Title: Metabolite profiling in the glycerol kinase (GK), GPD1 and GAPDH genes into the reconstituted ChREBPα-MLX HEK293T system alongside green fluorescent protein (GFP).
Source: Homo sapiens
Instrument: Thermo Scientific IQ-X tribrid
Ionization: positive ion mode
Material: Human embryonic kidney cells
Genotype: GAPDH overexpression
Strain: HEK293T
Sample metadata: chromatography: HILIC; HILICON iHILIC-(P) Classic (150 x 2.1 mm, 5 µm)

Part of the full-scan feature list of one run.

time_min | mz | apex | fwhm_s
1.49 | 251.128 | 7.3e5 | 6
1.52 | 220.133 | 1.2e6 | 6
1.52 | 243.159 | 9.4e5 | 6
1.54 | 183.102 | 4.2e6 | 7
1.54 | 241.144 | 8.0e5 | 9
1.54 | 248.150 | 7.8e5 | 6
1.57 | 766.539 | 1.2e6 | 7
1.57 | 276.145 | 1.2e6 | 7
1.57 | 750.544 | 1.0e6 | 6
1.57 | 724.529 | 9.4e5 | 7
1.57 | 748.528 | 8.0e5 | 6
1.59 | 114.066 | 1.8e6 | 74
1.59 | 234.134 | 1.1e6 | 6
1.59 | 716.523 | 8.9e5 | 6
1.59 | 245.186 | 7.3e5 | 6
1.59 | 744.555 | 7.2e5 | 6
1.62 | 583.325 | 1.1e6 | 7
1.62 | 524.299 | 7.1e5 | 7
1.64 | 393.287 | 2.2e6 | 6
1.64 | 376.260 | 1.4e6 | 4
1.64 | 186.113 | 1.2e6 | 7
1.64 | 581.309 | 1.1e6 | 6
1.64 | 226.180 | 8.3e5 | 7
1.64 | 244.191 | 7.6e5 | 6
1.66 | 431.095 | 1.0e6 | 6
1.69 | 281.150 | 1.4e6 | 9
1.69 | 792.590 | 1.3e6 | 7
1.69 | 794.606 | 1.3e6 | 7
1.69 | 267.159 | 1.2e6 | 10
1.69 | 832.586 | 1.0e6 | 7
1.69 | 834.601 | 1.0e6 | 7
1.69 | 836.616 | 7.7e5 | 6
1.71 | 760.585 | 2.9e7 | 7
1.71 | 786.601 | 1.7e7 | 7
1.71 | 784.585 | 4.3e6 | 7
1.71 | 746.606 | 3.0e6 | 7
1.71 | 782.570 | 2.9e6 | 7
1.71 | 744.591 | 2.4e6 | 7
1.71 | 808.585 | 2.4e6 | 7
1.71 | 810.600 | 1.6e6 | 7
1.71 | 806.570 | 1.6e6 | 7
1.71 | 772.585 | 1.5e6 | 7
1.71 | 768.590 | 1.2e6 | 6
1.71 | 253.144 | 1.2e6 | 10
1.71 | 239.128 | 1.1e6 | 10
1.71 | 770.606 | 9.8e5 | 6
1.71 | 772.622 | 9.1e5 | 6
1.71 | 213.112 | 8.9e5 | 9
1.71 | 780.554 | 7.4e5 | 7
1.74 | 732.554 | 3.2e7 | 7
1.74 | 758.570 | 1.7e7 | 7
1.74 | 730.539 | 4.7e6 | 7
1.74 | 718.575 | 4.0e6 | 9
1.74 | 274.165 | 3.8e6 | 6
1.74 | 233.915 | 2.9e6 | 9
1.74 | 746.570 | 2.4e6 | 7
1.74 | 144.982 | 2.4e6 | 18
1.74 | 272.149 | 2.1e6 | 6
1.74 | 716.559 | 1.3e6 | 7
1.74 | 211.133 | 1.2e6 | 10
1.74 | 756.554 | 1.2e6 | 7
1.74 | 324.846 | 1.1e6 | 6
1.74 | 322.848 | 8.8e5 | 6
1.74 | 246.170 | 8.6e5 | 6
1.74 | 229.144 | 8.4e5 | 9
1.74 | 302.196 | 7.2e5 | 7
1.74 | 690.544 | 7.2e5 | 7
1.74 | 720.552 | 7.0e5 | 7
1.76 | 704.523 | 8.0e6 | 7
1.76 | 706.538 | 7.1e6 | 7
1.76 | 678.507 | 4.7e6 | 6
1.76 | 123.080 | 1.8e6 | 18
1.76 | 269.138 | 1.7e6 | 9
1.76 | 260.149 | 1.6e6 | 6
1.76 | 718.539 | 1.4e6 | 7
1.76 | 255.123 | 1.3e6 | 7
1.76 | 288.181 | 1.3e6 | 7
1.76 | 283.154 | 1.2e6 | 12
1.76 | 776.580 | 1.1e6 | 6
1.76 | 286.165 | 9.3e5 | 7
1.76 | 271.154 | 9.3e5 | 7
1.76 | 332.207 | 8.6e5 | 10
1.76 | 257.138 | 8.4e5 | 10
1.79 | 251.185 | 2.4e6 | 6
1.79 | 97.065 | 2.4e6 | 15
1.79 | 209.117 | 1.4e6 | 7
1.79 | 318.191 | 1.2e6 | 7
1.79 | 223.133 | 1.1e6 | 10
1.79 | 197.117 | 9.4e5 | 13
1.79 | 153.091 | 8.4e5 | 21
1.79 | 139.075 | 7.9e5 | 15
1.79 | 179.107 | 7.6e5 | 16
1.79 | 251.139 | 7.2e5 | 6
1.79 | 195.138 | 7.0e5 | 18
1.79 | 137.096 | 7.0e5 | 16
1.79 | 234.134 | 6.9e5 | 6
1.81 | 290.160 | 7.5e6 | 6
1.81 | 169.086 | 2.9e6 | 9
1.81 | 227.128 | 1.8e6 | 12
1.81 | 262.165 | 8.6e5 | 10
